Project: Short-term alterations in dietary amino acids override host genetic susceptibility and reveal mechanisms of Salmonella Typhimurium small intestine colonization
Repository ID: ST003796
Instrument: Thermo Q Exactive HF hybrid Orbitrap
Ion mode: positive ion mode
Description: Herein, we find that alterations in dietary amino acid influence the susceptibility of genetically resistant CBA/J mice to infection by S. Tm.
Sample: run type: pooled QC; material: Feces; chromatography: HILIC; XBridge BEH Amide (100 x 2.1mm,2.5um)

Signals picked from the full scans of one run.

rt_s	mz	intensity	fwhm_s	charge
76	494.2960	8.2e5	7	1
76	508.2755	7.9e5	6	-
76	557.1747	6.9e5	4	1
76	87.0444	6.5e5	4	-
76	476.2852	5.9e5	6	-
76	302.1961	5.4e5	8	-
76	584.3277	5.2e5	6	-
76	222.1700	4.4e5	3	-
76	230.1752	4.1e5	4	-
76	506.2603	3.9e5	6	-
77	510.2910	1.2e6	6	-
77	304.1754	1.2e6	6	-
77	205.1435	8.6e5	4	-
77	213.1486	4.8e5	5	-
77	494.2601	3.9e5	9	-
77	446.2383	3.8e5	6	-
77	289.2736	3.0e6	4	1
77	556.1742	2.2e6	4	-
77	396.2228	1.4e6	6	-
77	420.2591	1.2e6	6	1
77	99.0442	1.2e6	7	-
77	367.2842	9.4e5	4	-
77	288.1805	8.9e5	5	-
77	432.2382	8.2e5	4	-
77	390.2120	8.1e5	7	-
77	484.1156	8.0e5	4	-
77	195.1381	7.3e5	6	-
77	350.2172	7.0e5	7	-
77	470.2596	6.9e5	5	1
77	450.2334	6.7e5	6	-
77	330.2636	6.6e5	5	-
77	506.2961	6.4e5	7	-
77	360.2012	6.2e5	7	-
77	248.1492	5.7e5	5	-
77	420.2228	5.4e5	10	-
77	404.2277	5.0e5	8	-
77	564.3013	5.0e5	6	-
77	311.1852	4.9e5	5	-
77	295.1904	4.8e5	6	-
77	191.1795	4.4e5	4	-
77	780.1901	4.3e5	5	1
77	339.2530	4.2e5	4	-
77	339.0532	4.2e5	4	-
77	552.3018	4.0e5	6	-
77	352.3208	3.9e5	4	-
77	458.3473	3.9e5	5	-
77	253.1797	3.8e5	6	-
77	337.2348	1.2e6	4	1
77	357.0490	8.5e5	5	1
77	376.1964	8.0e5	7	-
77	432.2589	5.8e5	6	-
77	293.2109	5.5e5	7	-
77	502.3734	4.7e5	4	-
77	283.1539	4.1e5	11	-
77	455.2673	3.8e5	5	-
77	580.3329	3.8e5	7	-
78	198.1853	1.3e6	4	-
78	540.3016	7.2e5	6	-
78	478.2648	5.7e5	8	-
78	394.3527	5.0e5	4	-
78	356.2791	4.9e5	4	-
78	568.3328	4.6e5	7	-
78	272.1857	4.2e5	5	-
78	333.2997	4.1e5	4	-
78	191.1431	4.0e5	5	-
78	482.2596	1.6e6	5	1
78	348.2016	1.2e6	7	-
78	350.3263	1.2e6	4	1
78	113.0596	1.2e6	7	-
78	522.2910	8.9e5	5	1
78	158.1540	6.5e5	4	-
78	374.2171	6.1e5	7	-
78	179.1067	5.7e5	10	-
78	271.1539	5.7e5	7	-
78	482.4050	5.6e5	4	-
78	332.2065	5.5e5	8	-
78	556.2963	5.1e5	4	-
78	546.3999	4.9e5	4	-
78	438.2336	4.8e5	10	-
78	538.2860	4.7e5	6	-
78	208.1696	4.6e5	5	-
78	634.4523	4.3e5	4	-
78	392.2277	2.9e6	6	1
78	380.2278	2.6e6	5	1
78	387.1800	2.1e6	4	1
78	332.2793	1.7e6	4	1
78	306.1910	1.5e6	5	1
78	111.0804	1.5e6	6	-
78	95.0858	1.4e6	7	-
78	448.2541	1.1e6	7	1
78	209.1536	1.1e6	5	-
78	464.2492	9.6e5	6	1
78	261.2213	8.7e5	4	-
78	137.0962	7.4e5	9	-
78	359.2900	6.8e5	4	-
78	171.1016	6.6e5	6	-
78	107.0855	5.2e5	6	-
78	332.1702	5.2e5	7	-
78	524.3068	5.0e5	5	-
78	135.1168	4.4e5	6	-
78	354.3364	4.1e5	4	-
78	179.1431	4.0e5	5	-
78	223.1692	3.9e5	6	-
79	123.0804	2.3e6	8	-
79	97.0650	2.2e6	10	-
79	466.2648	1.7e6	5	1
79	364.2328	1.2e6	5	1
79	295.2268	1.2e6	7	1
79	360.3106	9.9e5	5	1
79	422.2384	7.6e5	8	1
79	121.1011	7.4e5	11	-
79	101.0598	7.2e5	11	-
79	438.2702	7.0e5	5	-
79	599.2862	7.0e5	4	1
79	155.1067	6.8e5	12	-
79	123.1167	6.7e5	6	-
79	153.0911	6.3e5	8	-
79	528.3016	6.0e5	5	-
79	438.3786	5.8e5	4	-
79	109.0647	5.3e5	11	-
79	157.0860	4.8e5	9	-
79	526.4312	4.7e5	5	-
79	244.1544	4.6e5	5	-
79	394.2441	4.6e5	8	-
79	91.0545	4.6e5	10	-
79	225.1485	4.4e5	7	-
79	520.2754	4.4e5	6	-
79	496.2752	4.4e5	6	-
79	139.1118	4.4e5	10	-
79	127.0753	4.3e5	6	-
79	118.0650	4.1e5	11	-
79	290.1961	4.0e5	6	-
79	311.2213	3.9e5	8	-
79	151.1118	3.9e5	9	-
79	454.2648	1.4e6	5	-
79	167.1067	6.3e5	7	-
79	181.1223	5.4e5	10	-
79	239.1641	4.8e5	6	-
79	197.1537	4.5e5	6	-
79	313.2371	4.5e5	7	-
79	213.1122	4.5e5	9	-
79	590.4261	4.3e5	4	-
79	310.2221	4.3e5	4	-
79	105.0699	4.2e5	6	-
79	424.3632	4.0e5	4	-
79	267.1589	3.8e5	11	-
79	488.2750	2.4e6	5	1
79	376.2328	1.1e6	7	-
79	631.1935	7.0e5	5	1
79	678.4779	4.0e5	4	-
79	570.4574	3.9e5	5	-
79	410.2208	1.9e6	5	1
79	274.1648	1.2e6	4	-
79	141.0910	6.1e5	12	-
79	125.0961	5.3e5	7	-
79	272.1492	5.0e5	5	-
79	277.2161	4.9e5	7	-
79	239.1278	4.4e5	6	-
79	193.1224	4.1e5	8	-
79	211.1693	4.0e5	6	-
79	237.1485	3.8e5	7	-
80	139.0754	5.0e5	11	-
80	394.2073	4.8e5	10	-
80	536.2717	4.5e5	6	-
80	607.3491	1.1e6	4	1
80	450.2699	1.1e6	6	1
80	293.1958	6.7e5	4	-
80	214.1801	5.1e5	6	-
80	320.2066	8.8e5	8	-
80	211.1329	8.8e5	11	-
80	609.3650	8.0e5	5	1
80	92.0372	7.4e5	23	-
80	535.2705	7.3e5	5	-
80	320.1703	6.5e5	8	-
80	350.1808	5.3e5	9	-
80	272.2219	5.0e5	5	-
80	246.1700	4.9e5	5	-
80	346.1857	4.3e5	9	-
81	349.2736	4.9e5	4	-
81	368.0433	4.4e5	4	-
81	109.1011	1.4e6	9	-
81	260.1493	1.1e6	6	-
82	564.2686	5.5e5	6	-
82	197.1173	4.3e5	11	-
82	225.1122	3.8e5	6	-
82	255.1226	7.5e5	4	-
82	204.1231	5.3e5	5	-
83	326.3780	2.2e6	4	1
83	171.1492	1.3e6	4	1
83	364.1964	1.1e6	5	-
83	366.2123	4.9e5	7	-
83	563.2653	1.4e6	6	-
83	289.2485	5.3e5	4	-
83	215.1279	4.8e5	10	-
83	180.1020	1.0e6	5	1
83	585.2702	7.9e5	6	-
83	133.0859	7.4e5	4	-
83	266.1726	6.8e5	4	-
83	89.0601	5.4e5	4	-
83	591.3178	4.3e5	6	1
